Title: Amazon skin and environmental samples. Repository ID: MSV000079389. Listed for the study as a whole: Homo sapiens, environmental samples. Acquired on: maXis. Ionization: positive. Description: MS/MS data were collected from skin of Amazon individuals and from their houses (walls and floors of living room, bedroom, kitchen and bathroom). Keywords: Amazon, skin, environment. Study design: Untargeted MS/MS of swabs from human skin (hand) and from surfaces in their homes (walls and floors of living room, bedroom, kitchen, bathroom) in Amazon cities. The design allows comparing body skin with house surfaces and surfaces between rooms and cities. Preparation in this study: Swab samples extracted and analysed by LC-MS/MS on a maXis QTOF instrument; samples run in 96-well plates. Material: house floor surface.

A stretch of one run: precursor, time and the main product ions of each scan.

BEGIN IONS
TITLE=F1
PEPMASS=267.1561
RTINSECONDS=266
95.0850 186
121.1021 151
153.0912 146
155.1020 142
167.1425 155
246.1061 151
249.1453 244
250.1493 174
263.0764 164
267.1560 999
END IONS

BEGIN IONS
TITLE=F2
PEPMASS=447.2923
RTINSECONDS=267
171.1005 145
227.1278 87
279.1327 78
411.2824 92
413.2200 92
428.2227 78
429.2220 119
431.2695 101
445.2416 103
447.2906 999
END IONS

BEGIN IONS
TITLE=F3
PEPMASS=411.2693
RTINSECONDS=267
97.0997 543
125.0965 899
127.1102 643
141.0942 534
167.1097 543
207.1323 539
375.2471 539
377.2419 612
409.2174 999
409.2553 834
END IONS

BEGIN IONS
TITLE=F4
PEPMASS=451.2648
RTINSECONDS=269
123.0797 78
239.1280 87
335.1837 125
377.1815 77
393.2291 117
431.2449 138
433.2538 173
449.2487 336
449.3205 75
451.2654 999
END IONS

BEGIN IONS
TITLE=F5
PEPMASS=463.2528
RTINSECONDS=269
111.0793 511
155.1090 546
217.1409 809
227.1233 658
245.0674 515
245.1356 875
389.2518 523
445.2420 999
461.2037 647
461.2607 778
END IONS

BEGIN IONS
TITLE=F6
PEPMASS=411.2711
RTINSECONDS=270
99.0467 714
125.0952 666
141.0921 552
143.1072 990
155.1091 807
163.1049 565
165.0883 535
209.1509 705
391.2500 513
409.2567 999
END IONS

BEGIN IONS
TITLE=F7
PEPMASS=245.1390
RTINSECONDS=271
99.0450 420
125.0928 999
171.1005 436
178.1181 453
185.1594 414
203.0761 447
205.1276 607
211.0951 475
226.1774 502
245.1416 767
END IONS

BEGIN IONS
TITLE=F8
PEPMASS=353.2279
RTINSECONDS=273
105.0731 111
143.1082 119
168.0963 108
195.1267 114
335.2746 115
337.2058 210
351.1753 134
351.2138 389
351.2715 117
353.2265 999
END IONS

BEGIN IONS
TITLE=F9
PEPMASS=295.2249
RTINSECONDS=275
107.0847 801
109.0649 504
111.0800 638
114.0928 648
189.1114 697
275.1940 559
277.1757 870
277.2150 999
293.1580 519
295.2257 791
END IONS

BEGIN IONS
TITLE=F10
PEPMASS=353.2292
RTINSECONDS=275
97.1008 162
109.0988 213
163.1183 194
209.1171 209
239.1447 199
293.1486 170
335.2779 199
351.1768 252
351.2096 289
353.2303 999
END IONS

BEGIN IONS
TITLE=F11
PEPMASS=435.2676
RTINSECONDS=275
126.0982 122
209.1223 106
235.0975 122
263.1200 112
417.2658 104
418.2942 120
419.2373 119
433.2167 318
433.2517 145
435.2708 999
END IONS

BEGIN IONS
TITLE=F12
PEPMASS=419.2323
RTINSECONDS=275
99.0422 205
137.0945 224
157.0837 205
179.0990 264
195.0595 251
198.1230 260
227.1281 315
387.2401 506
401.2260 354
417.2750 999
END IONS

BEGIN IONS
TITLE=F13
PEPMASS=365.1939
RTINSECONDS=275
121.0660 444
165.0875 462
165.1238 527
167.0716 384
206.1501 495
349.1998 449
363.1861 402
363.1940 421
363.2076 574
365.1901 999
END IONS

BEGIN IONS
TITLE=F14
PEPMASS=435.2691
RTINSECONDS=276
209.0816 121
227.1270 197
245.1404 381
246.1452 154
415.2358 145
417.2673 155
433.2271 435
433.2439 177
433.2525 167
435.2699 999
END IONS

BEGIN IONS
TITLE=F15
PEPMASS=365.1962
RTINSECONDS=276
131.0759 464
165.0851 556
205.1201 560
311.2232 439
346.1956 368
349.1857 598
349.2184 422
363.1702 460
363.2564 418
365.1980 999
END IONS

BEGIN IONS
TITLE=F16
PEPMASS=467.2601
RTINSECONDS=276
99.0444 323
165.0900 298
263.1702 309
268.1523 300
449.2518 441
451.2838 292
465.2362 653
465.2535 670
465.2648 993
467.2657 999
END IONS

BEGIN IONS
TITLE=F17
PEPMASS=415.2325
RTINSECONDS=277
97.1006 156
125.0962 222
153.0914 217
170.1165 157
171.1014 242
260.1488 154
275.1908 154
396.2946 169
397.2170 276
415.2286 999
END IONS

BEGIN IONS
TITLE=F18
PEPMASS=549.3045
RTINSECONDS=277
143.1041 337
184.0685 999
217.1177 250
249.1484 250
335.1845 419
351.2136 299
365.1915 255
493.2626 268
547.2884 308
549.2983 966
END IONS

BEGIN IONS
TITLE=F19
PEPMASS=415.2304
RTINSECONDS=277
97.0975 137
99.0440 118
125.0950 331
171.0974 233
227.1282 301
231.1211 152
240.1634 128
396.2940 114
397.2279 142
415.2362 999
END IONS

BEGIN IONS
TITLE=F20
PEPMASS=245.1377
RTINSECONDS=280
97.0995 608
121.1040 661
125.0946 801
171.1033 478
181.0996 381
184.1004 405
187.1207 473
189.1101 840
203.1051 396
245.1417 999
END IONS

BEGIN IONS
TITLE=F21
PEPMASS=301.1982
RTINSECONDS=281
119.0794 99
133.1027 99
213.0948 128
237.1819 120
259.1686 111
260.1137 138
265.1675 147
282.2206 134
283.1331 136
301.1978 999
END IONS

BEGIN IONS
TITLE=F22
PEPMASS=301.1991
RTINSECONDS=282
81.0671 243
121.1013 240
125.0981 200
165.0756 432
187.1227 257
219.2489 217
235.0859 203
265.1759 316
283.1334 212
301.1980 999
END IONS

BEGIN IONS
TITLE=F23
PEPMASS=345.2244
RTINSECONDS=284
93.0681 75
139.0735 74
139.1098 68
155.1017 74
165.0922 126
193.1186 73
207.1365 95
293.2130 91
309.2061 63
345.2242 999
END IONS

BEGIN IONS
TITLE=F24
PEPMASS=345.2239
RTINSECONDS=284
125.0560 61
175.1486 49
187.1283 55
193.1196 40
195.1073 40
229.1464 41
279.1302 52
291.1946 59
309.2088 73
345.2261 999
END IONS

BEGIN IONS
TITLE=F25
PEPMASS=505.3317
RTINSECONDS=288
95.0874 90
107.0827 110
179.0635 110
227.1310 107
299.1468 95
307.1439 102
471.2565 111
485.2690 109
503.3109 224
505.3302 999
END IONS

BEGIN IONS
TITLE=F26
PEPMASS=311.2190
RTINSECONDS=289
83.0847 323
95.0874 299
121.0995 645
139.1116 328
292.1938 427
293.2105 513
294.2104 414
295.1881 320
295.2256 372
311.2165 999
END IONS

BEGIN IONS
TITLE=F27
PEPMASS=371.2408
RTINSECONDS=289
99.0804 214
166.0804 159
211.1320 435
229.1433 182
353.2037 166
353.2366 299
354.2486 178
369.1856 178
369.2186 235
371.2376 999
END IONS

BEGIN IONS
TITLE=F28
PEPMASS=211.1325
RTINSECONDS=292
107.0843 224
109.1012 285
131.1171 215
135.1116 264
141.1289 236
153.0990 233
175.1406 224
192.1030 331
193.1180 352
211.1355 999
END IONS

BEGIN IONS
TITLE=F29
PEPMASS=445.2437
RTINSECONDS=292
227.1297 859
239.1255 580
241.1419 900
245.1370 545
259.1495 999
271.1530 482
411.2300 447
427.2376 946
429.2518 813
445.2479 457
END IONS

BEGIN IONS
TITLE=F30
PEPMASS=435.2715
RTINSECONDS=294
155.1392 46
157.0797 45
217.1573 47
227.1233 97
245.1306 89
249.1513 46
399.2332 59
415.2259 56
433.2510 153
435.2708 999
END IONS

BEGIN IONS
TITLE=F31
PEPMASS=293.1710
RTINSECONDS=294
123.0382 638
147.1117 632
149.0957 767
151.1149 767
163.1073 702
165.0789 774
275.1491 619
275.2013 999
291.1594 690
293.1704 831
END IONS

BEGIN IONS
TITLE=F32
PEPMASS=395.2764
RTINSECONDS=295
95.0845 603
125.0943 826
137.0945 549
163.1091 519
249.1844 524
295.2209 574
296.2189 569
377.2690 796
378.2189 514
393.2219 999
END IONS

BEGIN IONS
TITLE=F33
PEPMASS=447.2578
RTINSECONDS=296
133.0633 856
185.1248 423
227.1274 581
241.1405 680
242.1506 363
245.1352 478
259.1520 475
411.2414 402
429.2475 999
430.2507 439
END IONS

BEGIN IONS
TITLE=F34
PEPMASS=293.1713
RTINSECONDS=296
89.0563 539
93.0717 426
99.0441 539
175.1428 524
192.1415 455
205.1522 441
220.1295 431
275.2034 470
277.2188 764
293.1729 999
END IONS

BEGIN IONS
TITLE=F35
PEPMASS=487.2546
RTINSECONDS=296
97.1023 307
125.0963 386
171.0983 334
227.1281 999
245.1358 383
299.1511 318
467.2641 307
469.2397 821
470.2556 416
485.2244 380
END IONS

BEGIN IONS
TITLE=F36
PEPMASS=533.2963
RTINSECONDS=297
157.0846 372
184.0727 489
213.1138 405
231.1225 438
245.1393 619
341.1932 341
373.2206 565
387.2030 403
515.2747 447
533.3030 999
END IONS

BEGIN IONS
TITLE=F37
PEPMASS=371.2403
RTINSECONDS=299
111.0806 97
155.1027 124
165.0926 160
189.1136 108
209.1195 115
329.2043 102
351.2044 105
355.2003 99
369.2565 128
371.2393 999
END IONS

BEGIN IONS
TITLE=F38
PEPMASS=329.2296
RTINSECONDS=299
93.0674 432
165.0882 346
167.1034 353
173.1202 315
277.2178 398
293.2069 332
309.2074 418
310.2086 494
311.2024 532
329.2259 999
END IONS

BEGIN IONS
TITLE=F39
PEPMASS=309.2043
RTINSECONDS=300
93.0709 600
107.0838 316
133.0959 520
165.0884 400
275.2119 999
291.1902 352
293.1664 342
293.2095 447
307.1923 552
309.2024 716
END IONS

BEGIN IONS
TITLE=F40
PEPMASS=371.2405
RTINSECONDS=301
91.0574 253
95.0884 238
120.0926 309
133.0992 261
159.1149 318
185.1216 250
211.0577 261
353.2361 241
361.1797 241
371.2399 999
END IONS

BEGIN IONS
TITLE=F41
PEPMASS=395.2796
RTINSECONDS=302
125.0973 744
179.1067 690
211.1472 637
295.2225 637
377.2531 999
377.2587 664
377.3504 992
393.1808 677
393.2165 764
395.2740 664
END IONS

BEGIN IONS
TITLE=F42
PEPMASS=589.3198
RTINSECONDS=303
149.0959 472
171.0988 515
227.1257 999
245.1310 578
383.2121 604
387.2387 495
553.3149 447
554.3004 358
555.3358 395
571.3215 538
END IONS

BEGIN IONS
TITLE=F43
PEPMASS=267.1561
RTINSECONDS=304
99.0772 141
125.0580 154
181.0515 116
231.1336 162
233.1870 123
249.1114 180
249.1555 123
251.1612 126
251.1995 181
267.1574 999
END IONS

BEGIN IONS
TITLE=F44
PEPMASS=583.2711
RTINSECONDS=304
127.0781 102
245.1427 130
395.1671 179
522.3361 96
545.3276 103
563.3257 91
581.2701 116
581.2887 138
581.3370 222
583.2728 999
END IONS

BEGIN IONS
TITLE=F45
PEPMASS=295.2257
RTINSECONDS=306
81.0677 589
95.0856 782
97.1009 451
109.0637 460
125.0940 999
177.1608 709
209.1135 447
259.2184 746
277.2184 497
295.2240 539
END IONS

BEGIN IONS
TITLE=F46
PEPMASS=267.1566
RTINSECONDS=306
173.1047 105
193.1182 113
209.1337 110
232.1594 139
248.1817 124
249.1159 180
249.1473 128
249.1903 129
251.1968 230
267.1560 999
END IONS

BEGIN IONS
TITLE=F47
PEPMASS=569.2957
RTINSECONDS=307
171.1001 107
183.1009 85
267.1471 90
291.1965 87
396.2127 96
409.2207 94
566.3565 94
566.3705 155
567.3127 91
569.2932 999
END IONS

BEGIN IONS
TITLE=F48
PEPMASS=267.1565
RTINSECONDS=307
95.0837 144
123.0519 166
130.9848 169
135.0829 160
143.0792 142
179.0958 154
209.1104 195
249.1376 207
250.1726 173
267.1564 999
END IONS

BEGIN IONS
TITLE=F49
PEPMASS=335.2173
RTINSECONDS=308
149.1347 123
151.0966 154
231.2211 148
235.0885 108
243.1273 117
319.1951 194
319.2412 108
333.1626 109
333.2071 268
335.2165 999
END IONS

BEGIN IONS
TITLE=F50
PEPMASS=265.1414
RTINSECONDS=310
97.0636 308
123.0782 312
135.0786 516
137.0723 305
151.1029 267
181.1275 252
222.1431 249
231.1028 301
246.7616 275
265.1389 999
END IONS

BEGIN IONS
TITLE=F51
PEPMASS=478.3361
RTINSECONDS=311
115.0716 211
125.0924 218
137.0907 141
145.1050 211
153.0897 138
316.2862 294
461.3135 173
475.2631 137
476.2958 192
478.3323 999
END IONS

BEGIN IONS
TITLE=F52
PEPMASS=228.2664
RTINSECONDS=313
85.0637 102
107.0875 157
109.1014 190
127.1080 113
141.0954 102
145.0931 112
164.1109 97
208.1327 124
209.1524 175
228.2672 999
END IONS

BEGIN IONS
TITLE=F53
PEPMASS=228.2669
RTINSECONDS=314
99.0421 97
123.1144 103
127.1086 88
130.1186 99
151.1127 99
192.1441 93
204.1172 87
209.1538 131
225.1473 84
228.2668 999
END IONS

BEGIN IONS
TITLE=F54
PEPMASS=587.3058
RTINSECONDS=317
213.1144 234
227.1250 354
228.1303 345
397.2229 350
399.2021 421
401.2218 223
569.2983 999
570.3076 343
584.3127 451
585.3223 451
END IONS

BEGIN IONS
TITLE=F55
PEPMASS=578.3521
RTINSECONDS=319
157.0847 568
227.1251 999
245.1351 548
355.2181 604
373.2187 487
543.3129 687
561.3300 501
575.3140 721
575.3666 741
578.3522 690
END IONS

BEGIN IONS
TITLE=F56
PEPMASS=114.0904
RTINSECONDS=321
86.0669 121
96.0790 64
97.0656 87
114.0895 999
END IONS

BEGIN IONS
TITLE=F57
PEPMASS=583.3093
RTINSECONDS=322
139.1146 165
143.1055 192
167.0708 168
167.1043 153
227.1306 197
287.1550 162
393.1897 250
545.3214 183
581.3237 308
583.3085 999
END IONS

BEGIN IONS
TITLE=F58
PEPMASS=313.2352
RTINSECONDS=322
99.0791 279
111.0797 237
125.0947 205
141.1265 207
171.1380 207
184.1355 260
219.1369 221
263.0839 251
293.2430 205
313.2357 999
END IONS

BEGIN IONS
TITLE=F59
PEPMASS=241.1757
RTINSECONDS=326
99.1211 189
110.9736 164
123.1159 158
125.0333 178
143.1075 175
156.1367 172
157.0772 225
166.0985 158
200.1738 164
241.1748 999
END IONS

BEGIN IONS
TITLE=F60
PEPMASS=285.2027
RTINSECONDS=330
97.0987 56
99.0804 76
111.0469 66
177.1665 66
184.1027 80
211.1553 57
221.1865 100
267.1821 69
267.1940 83
285.2019 999
END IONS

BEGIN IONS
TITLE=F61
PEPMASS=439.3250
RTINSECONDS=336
89.0597 444
133.0849 301
155.1076 317
183.0819 272
221.1425 404
245.2120 325
327.1969 351
351.2704 344
437.1925 560
439.3228 999
END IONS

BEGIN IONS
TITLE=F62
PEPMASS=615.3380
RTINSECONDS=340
171.1013 616
227.1269 999
239.1257 622
409.2221 826
579.3060 672
597.3201 911
598.3283 609
612.3385 540
613.3387 679
615.3348 515
END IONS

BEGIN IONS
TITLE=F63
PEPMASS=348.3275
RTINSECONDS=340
91.0564 954
123.0815 870
151.0939 657
155.0731 535
211.2001 838
237.2140 728
240.2641 999
254.2419 677
307.1909 535
346.3092 715
END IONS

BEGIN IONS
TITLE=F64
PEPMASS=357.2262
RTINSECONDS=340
111.0797 369
137.1019 343
149.1268 376
154.9468 245
177.1411 248
203.1384 252
280.2334 278
355.2445 261
355.2839 536
357.2258 999
END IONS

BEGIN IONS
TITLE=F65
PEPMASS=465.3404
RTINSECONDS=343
87.0510 298
99.0782 967
101.0954 370
115.0717 357
157.1225 999
173.1099 269
241.9944 305
373.1294 357
401.2920 318
463.3374 269
END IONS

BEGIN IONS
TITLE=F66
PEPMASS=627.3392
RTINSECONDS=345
209.1160 701
213.1094 438
227.1280 999
295.1741 450
313.1833 430
331.1930 769
439.2332 552
453.2504 474
609.3367 543
610.3418 814
END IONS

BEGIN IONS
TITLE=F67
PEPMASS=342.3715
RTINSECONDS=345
91.0525 51
107.0806 34
125.0913 42
127.1134 47
181.1141 40
184.2032 50
201.1504 40
267.1994 42
281.2061 36
342.3726 999
END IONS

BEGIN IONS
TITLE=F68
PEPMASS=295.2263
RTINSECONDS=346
83.0831 597
95.0813 666
111.0834 742
171.0990 812
177.1642 541
254.1998 590
261.2237 736
277.1833 770
277.2179 999
279.1667 548
END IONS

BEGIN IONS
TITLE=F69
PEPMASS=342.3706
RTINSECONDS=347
97.0977 58
109.1008 47
133.1019 75
137.0954 53
183.0815 52
186.2214 58
202.2141 83
240.2341 46
327.2545 46
342.3724 999
END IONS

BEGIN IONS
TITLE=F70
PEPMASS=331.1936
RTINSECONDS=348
84.0573 176
91.0530 464
137.1049 193
151.0991 296
161.1349 178
191.1010 261
313.1786 696
314.1884 291
329.3563 200
331.1930 999
END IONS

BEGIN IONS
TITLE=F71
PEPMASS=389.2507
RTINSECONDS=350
125.0953 259
132.0642 238
149.0223 249
153.0942 261
171.1033 228
201.1449 688
227.1274 692
245.1383 606
371.2439 999
372.2485 391
END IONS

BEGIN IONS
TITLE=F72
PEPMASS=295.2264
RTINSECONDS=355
105.0733 575
121.0994 497
135.1198 828
137.0983 569
138.1296 792
141.1286 761
161.1384 590
277.2149 926
279.2304 999
295.2299 973
END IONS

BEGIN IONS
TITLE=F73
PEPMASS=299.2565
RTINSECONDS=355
83.0853 230
95.0864 236
105.0728 243
109.1004 232
111.0805 219
121.1021 227
135.1198 243
280.2410 221
281.2465 407
299.2553 999
END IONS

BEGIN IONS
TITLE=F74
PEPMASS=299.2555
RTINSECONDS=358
95.0843 999
96.0848 684
121.0993 611
141.1282 587
239.2356 563
253.2388 539
257.2493 611
279.2371 599
281.2133 569
281.2454 690
END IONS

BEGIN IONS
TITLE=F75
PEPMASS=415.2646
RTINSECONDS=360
95.0819 190
275.2583 155
319.2770 167
336.3045 196
376.2194 155
396.3041 282
397.3173 226
408.2193 144
413.3326 157
415.2657 999
END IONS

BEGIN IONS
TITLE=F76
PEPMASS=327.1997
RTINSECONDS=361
83.0874 162
85.1024 183
91.0533 355
95.0832 160
113.0941 170
133.0854 137
141.0024 160
177.1293 198
199.0483 177
327.1988 999
END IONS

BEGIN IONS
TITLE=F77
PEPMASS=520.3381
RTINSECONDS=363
99.0818 274
104.1053 469
111.0797 154
157.1200 177
184.0730 999
337.2604 146
500.2764 151
501.3286 191
503.3300 222
520.3355 500
END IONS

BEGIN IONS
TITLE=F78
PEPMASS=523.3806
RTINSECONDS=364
117.0873 592
151.1150 682
157.1190 999
158.1205 616
163.1015 664
173.0887 646
184.0710 945
215.1628 742
508.3326 718
520.3398 861
END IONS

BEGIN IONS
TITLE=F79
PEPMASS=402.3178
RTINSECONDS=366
97.0995 189
144.0628 316
162.0699 203
320.2952 241
367.3002 185
383.1766 177
384.3108 502
385.3166 263
400.3072 191
402.3178 999
END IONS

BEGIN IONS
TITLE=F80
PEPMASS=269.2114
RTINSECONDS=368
121.1003 556
135.1199 556
149.1363 520
205.1996 452
217.1949 999
223.2016 552
233.1799 479
235.2023 732
251.2003 931
253.2200 597
END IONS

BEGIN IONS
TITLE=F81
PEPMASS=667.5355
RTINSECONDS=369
117.0698 156
145.1214 999
217.1821 185
275.1965 167
289.2355 197
343.2135 141
477.3307 197
565.3751 160
665.3484 250
665.4335 364
END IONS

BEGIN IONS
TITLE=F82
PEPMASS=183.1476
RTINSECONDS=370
105.0303 416
107.0425 281
110.1021 200
125.0579 190
137.0951 551
140.0468 204
156.1375 999
157.1431 230
165.1276 190
183.1444 831
END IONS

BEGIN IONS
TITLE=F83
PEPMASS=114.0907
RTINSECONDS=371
97.0636 119
114.0901 999
END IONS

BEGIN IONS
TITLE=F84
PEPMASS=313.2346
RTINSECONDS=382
83.0903 79
95.0839 73
113.0991 104
133.1037 84
137.1320 110
155.1399 89
219.2250 85
277.2138 179
295.2321 111
313.2335 999
END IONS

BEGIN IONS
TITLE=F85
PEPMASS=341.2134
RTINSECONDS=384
91.0554 455
131.0896 563
159.0169 389
163.0757 835
185.0257 497
186.2197 887
305.2440 441
321.2446 671
323.2547 441
339.2874 999
END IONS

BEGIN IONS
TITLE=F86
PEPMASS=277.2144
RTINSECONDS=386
81.0684 246
109.1039 275
121.1033 319
123.0835 223
149.0197 451
159.1104 334
175.1429 363
233.2267 343
235.1747 290
277.2147 999
END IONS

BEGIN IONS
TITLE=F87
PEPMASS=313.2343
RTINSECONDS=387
81.0730 135
97.0636 120
127.1206 119
141.1256 214
189.1129 226
253.2126 150
255.2340 168
277.2174 246
295.2265 232
313.2340 999
END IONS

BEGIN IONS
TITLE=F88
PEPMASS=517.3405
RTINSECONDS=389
125.1007 497
133.0797 506
157.0816 695
201.1495 579
227.1264 544
355.2097 558
357.2268 999
373.2229 866
428.3361 515
499.3256 587
END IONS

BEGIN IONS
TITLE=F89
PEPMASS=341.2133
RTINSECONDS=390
91.0556 410
159.0118 356
163.0744 999
171.0118 350
298.2851 314
313.1890 314
321.2780 613
323.2633 616
339.2840 586
341.2108 835
END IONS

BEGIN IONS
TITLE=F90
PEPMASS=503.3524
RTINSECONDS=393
95.0856 81
171.0987 87
227.1249 87
397.1735 77
429.3134 79
433.1865 177
456.2099 160
487.3057 73
501.3301 119
503.3532 999
END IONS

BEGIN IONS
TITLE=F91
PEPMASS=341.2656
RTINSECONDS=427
95.0835 123
127.0714 78
263.2346 140
280.2630 183
296.2854 88
298.2706 146
308.1499 80
322.2761 94
339.3446 115
341.2661 999
END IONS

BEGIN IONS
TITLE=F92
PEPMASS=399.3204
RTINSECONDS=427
107.0840 511
125.1307 584
135.1200 757
175.1458 620
191.1789 999
195.1384 508
207.1345 817
209.1521 463
397.2826 467
397.3019 487
END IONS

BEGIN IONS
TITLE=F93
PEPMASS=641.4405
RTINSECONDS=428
137.1312 517
155.1420 261
435.3219 340
453.3359 301
623.4309 999
624.4302 263
639.3972 342
639.4156 243
639.4310 234
641.4456 501
END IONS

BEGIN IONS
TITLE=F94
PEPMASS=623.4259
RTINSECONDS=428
203.1831 132
209.1555 103
261.1585 104
435.3272 104
587.4067 116
605.4122 130
606.4316 129
620.4530 151
621.3978 135
623.4271 999
END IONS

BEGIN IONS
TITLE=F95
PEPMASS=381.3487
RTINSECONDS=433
79.0504 109
105.0660 122
133.0825 191
145.0971 132
147.1140 209
161.1311 108
185.1309 108
275.2780 129
362.7982 116
381.3479 999
END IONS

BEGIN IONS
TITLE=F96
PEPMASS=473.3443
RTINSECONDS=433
95.0832 136
121.0596 121
411.3140 179
414.3781 181
436.3114 134
453.3210 177
455.3494 123
471.2953 310
471.3211 276
473.3428 999
END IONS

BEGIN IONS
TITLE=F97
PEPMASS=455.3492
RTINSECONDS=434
175.1179 109
189.1615 127
207.1725 307
229.1586 144
231.1705 97
233.1537 140
247.1701 159
437.3355 216
439.3124 108
455.3480 999
END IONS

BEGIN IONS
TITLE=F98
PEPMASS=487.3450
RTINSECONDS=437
95.0896 146
286.1988 138
353.2821 138
441.3313 189
469.3281 999
470.3282 311
471.3363 246
485.3168 315
485.3788 225
487.3468 817
END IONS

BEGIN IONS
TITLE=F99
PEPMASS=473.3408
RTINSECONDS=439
205.1921 76
429.3440 85
435.3279 79
453.3403 102
455.3444 177
456.3375 120
457.3266 110
470.3195 80
471.3288 999
473.3381 729
END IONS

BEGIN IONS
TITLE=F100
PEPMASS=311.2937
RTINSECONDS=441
95.0832 614
135.1200 646
139.1095 635
149.1297 608
153.1219 576
163.1443 999
177.1673 836
237.2184 673
293.2828 803
311.2898 739
END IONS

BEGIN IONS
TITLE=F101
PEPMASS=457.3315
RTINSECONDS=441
95.0849 371
109.1007 434
133.1001 354
135.0412 605
149.1306 381
153.0520 394
441.3268 504
455.2815 437
455.3403 575
457.3352 999
END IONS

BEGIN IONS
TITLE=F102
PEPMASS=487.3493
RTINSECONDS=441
97.1029 197
101.0567 180
123.0783 190
423.3216 183
439.3246 310
469.3293 999
469.4019 197
470.3368 221
471.3405 266
485.3163 485
END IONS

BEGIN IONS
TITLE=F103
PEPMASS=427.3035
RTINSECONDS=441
133.0850 138
151.0996 111
191.1057 112
347.3113 116
409.3091 103
411.3259 100
411.3652 128
412.3727 107
425.3287 381
427.3023 999
END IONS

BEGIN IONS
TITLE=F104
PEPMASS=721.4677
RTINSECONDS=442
535.3008 65
633.4252 81
675.4863 61
717.4785 98
718.4233 84
718.4664 65
718.4844 66
719.4486 209
719.4647 276
721.4626 999
END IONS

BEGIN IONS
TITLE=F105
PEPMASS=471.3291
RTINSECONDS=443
155.1016 114
203.1812 127
209.1893 176
233.2199 115
283.2405 122
391.3400 174
451.3582 121
455.3929 106
469.3292 436
471.3293 999
END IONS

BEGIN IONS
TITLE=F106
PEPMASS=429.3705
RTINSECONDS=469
159.1133 155
295.2414 150
395.3367 178
411.3643 537
412.3676 322
427.3027 176
427.3208 165
427.3414 159
427.3529 167
429.3677 999
END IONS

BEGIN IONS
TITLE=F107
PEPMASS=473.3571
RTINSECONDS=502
115.0743 115
115.1106 314
117.0905 999
118.0930 132
173.1527 235
175.1319 636
176.1331 113
233.1751 225
291.2125 115
427.3532 156
END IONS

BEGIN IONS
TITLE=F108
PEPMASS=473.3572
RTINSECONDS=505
89.0570 113
99.0777 195
115.1105 458
117.0905 999
118.0907 140
157.1202 114
173.1531 347
174.1536 168
175.1324 555
233.1732 201
END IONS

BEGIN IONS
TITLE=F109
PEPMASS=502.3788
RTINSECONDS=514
101.0934 116
115.0741 116
115.1114 523
116.1133 110
117.0903 999
173.1528 559
175.1327 387
233.1739 269
291.2171 115
499.3901 146
END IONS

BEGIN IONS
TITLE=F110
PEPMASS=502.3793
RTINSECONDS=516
115.0740 148
115.1114 583
117.0908 999
173.1531 430
175.1328 592
233.1736 375
291.2175 115
461.3360 128
499.3909 139
500.4109 95
END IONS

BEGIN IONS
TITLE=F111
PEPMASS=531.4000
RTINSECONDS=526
115.0747 102
115.1117 757
116.1149 120
117.0908 999
118.0932 83
173.1537 447
174.1541 110
175.1332 536
233.1753 279
291.2155 104
END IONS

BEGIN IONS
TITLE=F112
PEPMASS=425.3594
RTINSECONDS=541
109.0992 52
121.1014 28
147.1150 42
161.1293 33
177.1646 28
217.1922 28
240.2012 30
330.8116 32
423.3443 39
425.3587 999
END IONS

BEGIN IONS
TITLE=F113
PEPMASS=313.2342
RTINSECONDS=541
95.0821 45
148.1195 53
153.1287 58
210.1174 43
225.9436 56
240.1426 45
272.1395 47
311.1664 55
311.2260 47
313.2340 999
END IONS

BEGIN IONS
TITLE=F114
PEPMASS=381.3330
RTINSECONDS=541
80.9515 129
147.1195 115
195.1265 115
265.1500 121
281.2534 136
303.3152 114
363.3299 114
366.3978 109
379.2049 145
381.3324 999
END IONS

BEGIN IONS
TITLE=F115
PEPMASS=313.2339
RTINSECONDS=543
106.0678 63
115.0784 61
159.1174 61
173.0289 72
279.2296 61
284.1445 68
295.7043 65
302.6747 63
311.2256 67
313.2338 999
END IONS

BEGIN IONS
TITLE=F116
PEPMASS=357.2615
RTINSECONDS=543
95.0858 52
107.0797 40
141.0840 49
186.1076 40
233.1572 43
243.2424 43
300.1654 45
355.2835 184
355.3683 40
357.2628 999
END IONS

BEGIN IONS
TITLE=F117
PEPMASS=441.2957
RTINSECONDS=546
95.0800 63
127.1141 71
137.1214 65
208.0617 69
217.2047 88
231.2123 64
425.3775 64
439.3386 70
439.3682 142
441.2982 999
END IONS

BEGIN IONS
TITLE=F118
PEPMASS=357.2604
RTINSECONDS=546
155.9857 55
174.0949 56
177.1220 74
186.1049 56
214.9982 54
243.1370 64
277.2100 52
285.0299 52
355.2833 176
357.2617 999
END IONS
